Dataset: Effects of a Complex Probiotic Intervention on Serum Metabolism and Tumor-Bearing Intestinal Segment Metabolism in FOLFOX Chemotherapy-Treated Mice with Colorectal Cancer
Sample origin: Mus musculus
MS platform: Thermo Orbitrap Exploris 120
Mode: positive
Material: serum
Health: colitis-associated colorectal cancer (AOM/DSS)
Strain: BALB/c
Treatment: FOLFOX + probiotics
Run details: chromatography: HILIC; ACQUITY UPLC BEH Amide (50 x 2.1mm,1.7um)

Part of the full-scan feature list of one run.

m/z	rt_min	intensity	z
346.222	2.85	3.8e5	-
102.037	2.85	3.2e5	-
165.066	2.85	2.1e5	-
98.071	2.85	2.0e5	-
161.128	2.85	1.9e5	-
112.062	2.85	1.7e5	-
151.058	2.85	1.1e5	-
215.139	2.85	8.0e4	-
360.038	2.85	7.8e4	-
284.073	2.85	7.2e4	-
148.097	2.86	3.0e6	-
239.100	2.86	1.8e6	-
246.133	2.86	1.2e6	-
221.092	2.86	1.1e6	1
245.149	2.86	1.0e6	1
255.074	2.86	8.3e5	-
156.077	2.86	7.3e5	-
256.094	2.86	6.9e5	1
83.060	2.86	5.0e5	-
217.118	2.86	4.0e5	-
184.073	2.86	4.0e5	-
138.041	2.86	3.2e5	-
297.121	2.86	2.6e5	-
234.087	2.86	1.7e5	-
112.050	2.86	1.3e5	-
177.087	2.86	9.5e4	-
265.093	2.86	9.4e4	-
108.011	2.87	2.0e6	-
127.021	2.87	1.1e6	-
204.995	2.87	7.0e5	-
120.048	2.87	6.8e5	-
703.575	2.87	6.3e5	1
378.046	2.87	5.2e5	-
822.115	2.87	4.7e5	-
496.340	2.87	4.2e5	1
645.054	2.87	3.8e5	2
768.623	2.87	3.4e5	2
143.048	2.87	3.4e5	-
781.062	2.87	3.4e5	1
144.982	2.87	3.1e5	-
330.010	2.87	2.7e5	-
914.060	2.87	2.5e5	-
223.006	2.87	2.3e5	-
824.592	2.87	2.2e5	-
246.022	2.87	2.1e5	-
447.221	2.87	2.0e5	-
887.097	2.87	2.0e5	-
758.569	2.87	1.9e5	-
813.683	2.87	1.7e5	-
957.590	2.87	1.7e5	1
242.079	2.87	1.7e5	-
781.563	2.87	1.5e5	-
1039.079	2.87	1.3e5	-
189.018	2.87	1.3e5	-
949.606	2.87	1.3e5	-
916.058	2.87	1.2e5	-
731.606	2.87	1.1e5	-
969.582	2.87	1.0e5	-
906.077	2.87	9.2e4	-
130.159	2.87	9.0e4	-
207.028	2.87	8.9e4	-
203.150	2.87	6.9e4	-
876.109	2.88	3.1e6	1
773.077	2.88	2.8e6	1
148.004	2.88	2.5e6	-
523.048	2.88	2.2e6	1
398.033	2.88	1.5e6	-
1018.151	2.88	1.5e6	-
163.978	2.88	1.1e6	-
89.035	2.88	9.3e5	-
768.121	2.88	8.1e5	1
688.587	2.88	8.1e5	-
697.101	2.88	7.8e5	2
539.020	2.88	7.6e5	-
648.063	2.88	7.3e5	1
127.019	2.88	5.1e5	-
585.555	2.88	4.7e5	1
707.563	2.88	4.4e5	1
168.077	2.88	4.0e5	-
1023.104	2.88	3.9e5	1
699.576	2.88	3.9e5	1
218.092	2.88	3.9e5	-
518.092	2.88	3.7e5	-
718.555	2.88	3.7e5	-
898.088	2.88	3.7e5	1
710.569	2.88	3.6e5	1
656.047	2.88	3.5e5	1
789.047	2.88	3.5e5	1
593.540	2.88	3.4e5	1
770.069	2.88	3.3e5	1
762.083	2.88	3.1e5	2
637.070	2.88	3.1e5	1
895.084	2.88	3.0e5	1
719.554	2.88	2.8e5	-
524.371	2.88	2.8e5	-
833.575	2.88	2.4e5	-
786.600	2.88	2.4e5	1
646.053	2.88	2.4e5	-
832.577	2.88	2.3e5	-
541.018	2.88	2.3e5	-
273.018	2.88	2.2e5	-
843.569	2.88	2.2e5	1
167.048	2.88	2.2e5	-
825.591	2.88	2.2e5	-
400.030	2.88	2.0e5	-
1148.114	2.88	2.0e5	-
888.094	2.88	1.9e5	-
1021.090	2.88	1.8e5	1
463.195	2.88	1.8e5	-
708.062	2.88	1.7e5	-
835.582	2.88	1.7e5	-
950.603	2.88	1.5e5	-
306.994	2.88	1.5e5	-
782.565	2.88	1.4e5	-
1013.113	2.88	1.3e5	-
136.062	2.88	1.3e5	-
960.594	2.88	1.3e5	-
656.548	2.88	1.3e5	-
907.073	2.88	1.3e5	-
586.056	2.88	1.3e5	-
237.087	2.88	1.2e5	-
150.000	2.88	1.1e5	-
183.113	2.88	1.1e5	-
197.092	2.88	1.1e5	-
235.071	2.88	9.8e4	-
99.055	2.88	8.7e4	-
179.118	2.88	8.3e4	-
958.088	2.88	8.2e4	2
168.044	2.89	1.3e6	-
143.118	2.89	1.1e6	-
157.097	2.89	8.9e5	-
227.103	2.89	5.4e5	-
101.071	2.89	3.9e5	-
190.082	2.89	3.0e5	-
249.098	2.89	3.0e5	-
205.999	2.89	2.8e5	-
279.134	2.89	2.6e5	-
176.164	2.89	1.4e5	-
353.086	2.89	1.1e5	-
174.112	2.89	8.6e4	-
290.269	2.89	7.0e4	-
147.113	2.90	3.1e6	1
171.076	2.90	2.1e6	1
139.058	2.90	6.6e5	-
267.095	2.90	6.5e5	-
160.097	2.90	5.9e5	-
582.547	2.90	5.2e5	1
133.097	2.90	4.9e5	-
152.071	2.90	4.5e5	-
84.081	2.90	4.4e5	-
266.054	2.90	4.2e5	-
122.081	2.90	4.2e5	-
283.069	2.90	4.2e5	-
180.087	2.90	4.1e5	-
190.026	2.90	3.2e5	-
520.039	2.90	3.1e5	-
236.103	2.90	2.4e5	-
574.559	2.90	2.2e5	-
162.076	2.90	2.2e5	-
88.039	2.90	1.7e5	-
145.097	2.90	1.7e5	-
352.129	2.90	1.5e5	-
129.102	2.90	1.5e5	-
309.166	2.90	1.4e5	-
337.112	2.90	1.0e5	-
127.123	2.90	9.5e4	-
413.998	2.92	2.1e6	1
396.023	2.92	1.7e6	-
388.035	2.92	1.6e6	2
106.086	2.92	1.5e6	-
395.526	2.92	1.1e6	-
276.101	2.92	8.6e5	-
383.116	2.92	8.6e5	-
469.047	2.92	8.3e5	-
270.010	2.92	6.7e5	-
298.138	2.92	6.5e5	-
250.080	2.92	6.2e5	-
160.037	2.92	5.4e5	-
398.021	2.92	5.4e5	-
244.108	2.92	4.7e5	-
457.532	2.92	4.2e5	1
524.096	2.92	3.6e5	-
664.030	2.92	3.4e5	1
332.517	2.92	3.3e5	-
249.085	2.92	3.3e5	-
397.021	2.92	3.2e5	-
198.097	2.92	2.9e5	-
396.524	2.92	2.8e5	-
453.069	2.92	2.4e5	-
99.092	2.92	2.3e5	-
115.087	2.92	1.8e5	-
176.011	2.92	1.8e5	-
244.079	2.92	1.8e5	-
265.058	2.92	1.5e5	-
459.102	2.92	1.4e5	-
386.146	2.92	1.3e5	-
531.029	2.92	1.3e5	-
271.008	2.92	1.1e5	-
266.173	2.92	1.0e5	-
191.139	2.92	1.0e5	-
